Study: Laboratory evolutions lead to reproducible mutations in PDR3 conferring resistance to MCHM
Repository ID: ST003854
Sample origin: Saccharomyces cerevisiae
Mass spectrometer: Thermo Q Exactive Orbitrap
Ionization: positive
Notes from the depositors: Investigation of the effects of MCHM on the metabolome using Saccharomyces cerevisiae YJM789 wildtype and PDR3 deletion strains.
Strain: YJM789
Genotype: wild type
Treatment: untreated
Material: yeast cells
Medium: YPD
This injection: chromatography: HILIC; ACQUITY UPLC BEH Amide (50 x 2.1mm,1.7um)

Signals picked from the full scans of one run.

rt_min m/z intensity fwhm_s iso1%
3.27 118.047 5.6e5 6 -
3.27 168.011 5.6e5 7 -
3.27 178.997 5.4e5 6 -
3.27 92.523 5.2e5 7 -
3.27 125.046 5.1e5 5 -
3.27 167.506 4.2e5 9 -
3.27 82.020 4.1e5 7 -
3.27 109.042 3.7e5 5 -
3.27 184.003 3.4e5 10 -
3.27 231.971 3.1e5 7 -
3.27 191.023 3.1e5 11 -
3.27 106.992 2.9e5 6 -
3.27 280.993 2.6e5 14 -
3.27 112.535 2.6e5 10 -
3.27 148.019 2.5e5 8 -
3.27 401.875 2.5e5 4 -
3.27 176.084 2.4e5 10 -
3.27 129.979 2.4e5 10 -
3.27 100.531 2.3e5 6 -
3.27 170.576 2.1e5 10 -
3.27 426.928 2.0e5 5 -
3.27 57.046 1.7e5 71 -
3.27 161.002 1.6e5 7 -
3.29 155.505 1.7e6 6 10
3.29 130.509 1.5e6 16 -
3.29 120.542 1.3e6 7 -
3.29 91.028 1.3e6 9 -
3.29 151.023 9.6e5 18 -
3.29 336.155 7.4e5 4 40
3.29 157.029 6.6e5 6 -
3.29 288.919 6.6e5 10 -
3.29 144.992 5.9e5 9 -
3.29 260.925 5.5e5 16 -
3.29 177.091 5.1e5 10 -
3.29 56.966 4.4e5 7 -
3.29 376.532 4.4e5 5 -
3.29 125.535 4.3e5 11 -
3.29 273.955 4.1e5 6 -
3.29 126.542 4.0e5 10 -
3.29 231.992 3.9e5 3 -
3.29 260.675 3.9e5 10 -
3.29 176.516 3.7e5 6 -
3.29 120.045 3.5e5 6 -
3.29 211.479 3.4e5 5 -
3.29 187.526 3.3e5 5 -
3.29 195.513 3.1e5 5 -
3.29 214.918 3.0e5 6 -
3.29 213.019 2.9e5 6 -
3.29 61.510 2.7e5 7 -
3.29 109.035 2.6e5 10 -
3.29 234.970 2.6e5 6 -
3.29 212.033 2.5e5 9 -
3.29 256.645 2.4e5 6 -
3.29 181.040 2.3e5 10 -
3.29 490.580 2.2e5 8 -
3.29 315.977 1.9e5 5 -
3.29 179.003 1.8e5 14 -
3.30 102.031 1.6e6 4 -
3.30 260.002 1.1e6 38 -
3.30 121.040 9.8e5 11 -
3.30 218.975 7.3e5 24 -
3.30 205.515 6.7e5 7 -
3.30 122.542 6.3e5 6 -
3.30 112.036 6.0e5 9 -
3.30 132.552 5.2e5 10 -
3.30 191.089 4.8e5 8 -
3.30 193.974 4.8e5 28 -
3.30 143.011 4.2e5 9 -
3.30 154.005 4.1e5 8 -
3.30 70.511 3.9e5 9 -
3.30 103.035 3.9e5 9 -
3.30 200.985 3.6e5 14 -
3.30 102.025 3.4e5 10 -
3.30 237.176 3.1e5 6 -
3.30 414.551 3.0e5 3 96
3.30 125.001 2.9e5 12 -
3.30 181.491 2.8e5 3 -
3.30 225.030 2.8e5 10 -
3.30 123.548 2.7e5 6 -
3.30 131.553 2.7e5 12 -
3.30 80.989 2.6e5 9 -
3.30 246.659 2.4e5 14 -
3.30 82.519 2.3e5 6 -
3.30 348.933 2.2e5 4 -
3.30 236.995 2.2e5 6 -
3.30 127.545 2.0e5 6 -
3.30 237.990 1.8e5 41 -
3.30 109.532 1.8e5 22 -
3.31 166.028 1.4e6 19 -
3.31 90.508 1.2e6 18 -
3.31 248.995 7.9e5 37 -
3.31 260.011 4.2e5 15 -
3.31 192.988 4.2e5 13 -
3.31 384.537 4.1e5 6 74
3.31 205.435 4.0e5 4 -
3.31 167.007 3.6e5 7 -
3.31 185.104 3.5e5 4 -
3.31 259.171 3.2e5 7 -
3.31 116.002 2.5e5 10 -
3.31 576.301 2.5e5 5 -
3.31 91.526 2.4e5 6 -
3.31 174.002 2.4e5 10 -
3.31 358.513 2.3e5 4 -
3.31 301.951 2.3e5 9 -
3.31 120.025 2.2e5 10 -
3.31 129.555 2.1e5 7 -
3.31 184.502 2.1e5 7 -
3.31 266.938 1.8e5 8 -
3.31 272.998 1.6e5 4 -
3.33 436.715 6.0e5 5 44
3.33 462.569 4.4e5 4 69
3.33 304.128 3.8e5 6 -
3.33 739.358 3.6e5 4 122
3.33 171.101 2.8e5 6 -
3.33 366.212 2.6e5 3 -
3.33 159.024 2.5e5 6 -
3.33 564.507 2.4e5 3 -
3.34 310.155 9.6e5 4 49
3.34 390.173 6.1e5 5 -
3.34 353.193 5.6e5 5 53
3.34 297.476 4.4e5 3 -
3.34 464.728 2.9e5 4 -
3.34 495.912 2.5e5 3 -
3.34 146.016 2.2e5 20 -
3.35 90.009 5.1e5 8 -
3.35 568.617 3.1e5 3 -
3.35 453.554 2.8e5 3 -
3.35 140.015 1.2e5 3 -
3.37 496.773 1.2e6 4 43
3.37 331.518 1.0e6 6 42
3.37 730.014 4.2e5 3 -
3.37 187.642 3.8e5 7 -
3.37 201.645 3.0e5 8 -
3.37 420.218 3.0e5 5 -
3.37 195.621 2.0e5 3 -
3.37 248.148 1.3e5 40 -
3.38 357.513 7.4e5 4 61
3.38 102.038 7.4e5 16 -
3.38 162.437 6.7e5 6 -
3.38 122.553 3.0e5 4 -
3.38 238.130 1.5e5 3 -
3.38 166.530 1.3e5 11 -
3.38 100.511 1.2e5 6 -
3.39 242.617 1.5e6 5 20
3.39 329.834 1.3e6 4 38
3.39 328.174 8.0e5 5 42
3.39 166.114 5.8e5 6 -
3.39 358.525 4.7e5 4 -
3.39 315.486 4.3e5 6 -
3.39 365.696 3.6e5 5 -
3.39 473.236 3.3e5 5 123
3.39 326.486 2.8e5 5 -
3.39 491.758 2.7e5 3 -
3.39 229.148 2.4e5 3 -
3.39 202.510 2.0e5 22 -
3.39 492.571 2.0e5 3 -
3.39 462.540 1.9e5 6 -
3.39 166.991 1.8e5 26 -
3.41 138.108 1.5e6 5 -
3.41 244.133 7.8e5 6 39
3.41 306.155 3.4e5 3 -
3.41 235.627 3.2e5 6 -
3.41 259.146 2.8e5 5 -
3.41 179.098 2.6e5 3 -
3.41 245.143 2.3e5 4 -
3.42 152.111 1.3e6 6 -
3.42 90.056 1.1e6 6 -
3.42 129.595 4.3e5 5 -
3.42 138.609 2.1e5 4 -
3.42 157.421 1.9e5 3 -
3.42 275.208 1.7e5 3 -
3.43 171.553 6.0e5 6 -
3.43 151.039 5.6e5 6 -
3.43 216.632 4.8e5 5 -
3.43 202.629 4.1e5 5 -
3.43 173.626 3.6e5 6 -
3.43 322.150 2.8e5 5 -
3.43 207.111 2.8e5 4 -
3.43 193.114 2.2e5 5 -
3.43 217.794 2.1e5 4 -
3.43 188.632 2.0e5 6 -
3.43 202.635 1.8e5 6 -
3.43 115.087 1.5e5 35 -
3.43 115.558 1.2e5 28 -
3.43 103.956 1.2e5 12 -
3.43 138.092 1.1e5 6 -
3.45 76.040 1.2e6 28 -
3.45 116.071 9.9e5 7 -
3.45 83.059 8.0e5 29 -
3.45 166.087 6.2e5 17 -
3.45 272.664 2.5e5 3 -
3.45 166.619 2.2e5 3 -
3.45 147.077 1.7e5 21 -
3.45 120.081 1.6e5 16 -
3.45 182.112 1.6e5 5 -
3.45 61.048 1.4e5 14 -
3.45 194.022 1.4e5 34 -
3.45 150.059 1.2e5 10 -
3.45 199.181 1.1e5 6 -
3.45 100.076 1.1e5 10 -
3.45 183.982 9.2e4 6 -
3.46 120.066 7.7e5 17 -
3.46 145.035 3.3e5 37 -
3.46 106.050 3.2e5 17 -
3.46 407.937 2.8e5 6 57
3.46 114.067 2.6e5 6 -
3.46 114.055 2.3e5 39 -
3.46 408.188 2.2e5 7 -
3.46 193.504 2.0e5 25 -
3.46 83.070 1.9e5 8 -
3.46 260.124 1.7e5 6 -
3.46 168.484 1.5e5 30 -
3.46 246.133 1.5e5 12 -
3.46 133.097 1.5e5 34 -
3.46 543.580 1.4e5 4 -
3.46 84.067 1.3e5 6 -
3.46 270.954 1.3e5 34 -
3.46 255.157 1.2e5 26 -
3.46 159.965 1.2e5 9 -
3.46 236.986 1.0e5 5 -
3.47 199.030 1.2e6 67 -
3.47 91.024 1.0e6 12 -
3.47 377.512 2.3e5 3 -
3.47 181.624 2.2e5 3 -
3.47 125.083 1.4e5 37 -
3.47 120.025 1.2e5 5 -
3.47 61.034 1.1e5 5 -
3.47 145.986 1.1e5 8 -
3.47 83.083 1.0e5 5 -
3.49 122.543 2.4e5 5 -
3.49 242.125 2.3e5 4 -
3.49 173.030 2.2e5 34 -
3.49 253.141 2.2e5 13 -
3.49 206.619 2.1e5 6 -
3.49 178.991 1.8e5 33 -
3.49 407.214 1.4e5 4 -
3.49 326.187 1.4e5 6 -
3.49 172.997 1.2e5 11 -
3.49 133.061 1.1e5 24 -
3.49 137.526 1.0e5 9 -
3.49 183.102 9.4e4 6 -
3.50 102.039 5.4e5 35 -
3.50 213.614 2.8e5 6 -
3.50 271.812 1.8e5 3 -
3.50 176.014 1.5e5 34 -
3.50 122.082 1.4e5 36 -
3.50 137.987 1.3e5 3 -
3.50 157.006 9.5e4 8 -
3.51 90.009 4.2e5 13 -
3.51 341.151 3.7e5 4 -
3.51 162.002 1.4e5 30 -
3.51 285.168 1.3e5 5 -
3.51 170.985 1.2e5 32 -
3.51 261.037 1.1e5 34 -
3.53 336.168 1.9e5 4 -
3.53 299.913 9.5e4 6 -
3.54 132.532 1.8e6 25 -
3.54 255.461 3.6e5 6 -
3.54 604.811 2.5e5 5 42
3.54 304.175 2.3e5 6 -
3.55 130.008 5.0e5 48 -
3.55 489.981 3.3e5 11 -
3.55 176.972 2.2e5 57 -
3.55 490.232 1.8e5 11 -
3.55 268.001 1.2e5 13 -
3.55 124.016 1.1e5 26 -
3.55 129.066 1.0e5 10 -
3.55 96.961 9.6e4 18 -
3.57 158.003 1.2e6 61 -
3.57 608.810 4.2e5 6 -
3.57 608.559 3.0e5 7 114
3.57 144.066 3.0e5 22 -
3.57 604.560 1.8e5 7 92
3.57 418.886 1.8e5 5 47
3.57 289.165 1.2e5 30 -
3.57 279.007 1.1e5 27 -
3.57 134.530 1.0e5 7 -
3.58 102.031 4.0e5 21 -
3.58 317.495 3.3e5 6 -
3.58 167.982 1.5e5 30 -
3.58 228.383 1.1e5 4 -
3.58 163.998 8.7e4 23 -
3.59 213.149 5.7e5 67 -
3.59 238.373 3.3e5 6 -
3.59 612.808 2.1e5 10 -
3.59 160.181 1.7e5 10 -
3.59 613.059 1.5e5 8 -
3.59 99.081 1.1e5 27 -
3.59 95.061 9.6e4 10 -
3.61 283.152 2.4e5 46 -
3.61 156.966 2.2e5 60 -
3.61 652.638 2.0e5 13 -
3.61 549.003 1.7e5 8 -
3.61 61.048 1.4e5 14 -
3.61 246.659 1.2e5 14 -
3.62 94.546 5.5e5 27 -
3.62 205.025 1.7e5 36 -
3.62 548.752 1.6e5 6 -
3.62 284.472 1.4e5 6 -
3.62 238.624 1.3e5 6 -
3.63 489.731 2.6e5 10 -
3.63 653.302 1.7e5 8 -
3.63 129.139 1.5e5 9 -
3.63 144.043 1.2e5 24 -
3.65 73.587 3.2e5 10 -
3.65 102.039 1.6e5 10 -
3.66 146.165 6.5e5 8 -
3.66 370.177 3.6e5 8 -
3.66 83.072 2.6e5 13 -
3.66 492.899 2.0e5 5 82
3.66 83.069 1.1e5 9 -
3.67 237.981 1.5e5 36 -
3.67 183.102 9.3e4 12 -
3.67 100.012 8.8e4 12 -
3.67 69.046 8.7e4 6 -
3.67 75.056 7.5e4 13 -
3.69 261.170 1.4e6 107 -
3.69 369.927 5.1e5 6 32
3.69 299.913 1.2e5 18 -
3.69 225.988 1.0e5 19 -
3.69 217.999 9.6e4 18 -
3.69 102.020 8.8e4 6 -
3.70 146.081 2.5e5 32 -
3.70 94.100 1.4e5 10 -
3.70 413.964 1.1e5 9 -
3.70 192.987 9.2e4 5 -
3.70 214.971 8.3e4 8 -
3.70 159.962 8.2e4 10 -
3.71 373.925 1.2e6 10 42
3.71 374.176 9.4e5 8 -
3.71 115.076 5.2e5 144 -
3.71 498.231 4.8e5 8 75
3.71 306.192 2.7e5 39 -
3.71 122.543 1.7e5 15 -
3.71 374.677 1.5e5 9 -
3.71 205.962 1.5e5 32 -
3.73 190.993 7.1e5 47 -
3.73 90.508 6.0e5 6 -
3.73 273.949 4.8e5 31 -
3.73 162.046 3.7e5 35 -
3.73 278.196 2.7e5 36 -
3.73 153.011 1.7e5 40 -
3.73 248.186 1.5e5 33 -
3.73 60.057 7.8e4 12 -
3.74 171.035 7.0e5 54 -
3.74 378.174 2.1e5 9 -
3.74 238.928 1.4e5 30 -
3.74 260.675 1.0e5 5 -
3.75 276.181 2.8e5 59 -
3.75 377.924 2.8e5 13 -
3.75 251.950 1.7e5 29 -
3.75 188.998 9.2e4 11 -
3.77 162.998 1.0e6 39 -
3.77 91.024 6.6e5 12 -
3.77 210.933 4.0e5 38 -
3.77 90.009 3.5e5 13 -
3.77 236.126 2.8e5 10 -
3.77 503.562 1.3e5 5 -
3.77 111.969 1.1e5 22 -
3.78 83.059 9.7e5 7 -
3.78 88.040 7.0e5 39 -
3.78 110.017 3.9e5 11 -
3.78 246.398 2.5e5 6 -
3.78 102.014 2.3e5 41 -
3.78 294.462 1.5e5 25 -
3.78 200.973 1.1e5 10 -
3.78 197.021 9.8e4 29 -
3.78 243.159 9.1e4 43 -
3.78 147.971 8.5e4 6 -
3.78 268.001 7.9e4 11 -
3.79 233.175 1.5e6 111 -
3.79 219.970 5.2e5 38 -
3.79 260.996 4.3e5 39 -
3.79 211.128 2.1e5 6 -
3.79 137.987 1.6e5 21 -
3.79 160.965 1.5e5 40 -
3.79 154.486 1.3e5 10 -
3.79 339.036 1.0e5 19 -
3.79 117.935 9.1e4 9 -
3.79 189.997 7.3e4 12 -
3.81 197.993 5.2e5 59 -
3.81 194.118 5.1e5 45 -
3.81 139.982 3.4e5 36 -
3.81 285.457 3.2e5 30 -
3.81 264.944 2.7e5 32 -
3.81 265.975 2.6e5 48 -
3.81 328.195 2.0e5 6 -
3.81 117.025 1.8e5 14 -
3.81 243.102 1.7e5 51 -
3.81 126.030 1.6e5 11 -
3.81 193.989 1.5e5 34 -
3.81 279.954 1.3e5 29 -
3.81 217.003 1.3e5 14 -
3.81 259.154 1.2e5 37 -
3.81 193.930 1.2e5 30 -
3.81 503.896 8.3e4 6 -
3.81 161.495 8.3e4 6 -
3.81 158.154 6.7e4 5 -
3.82 116.525 1.4e6 12 -
3.82 140.951 3.6e5 12 -
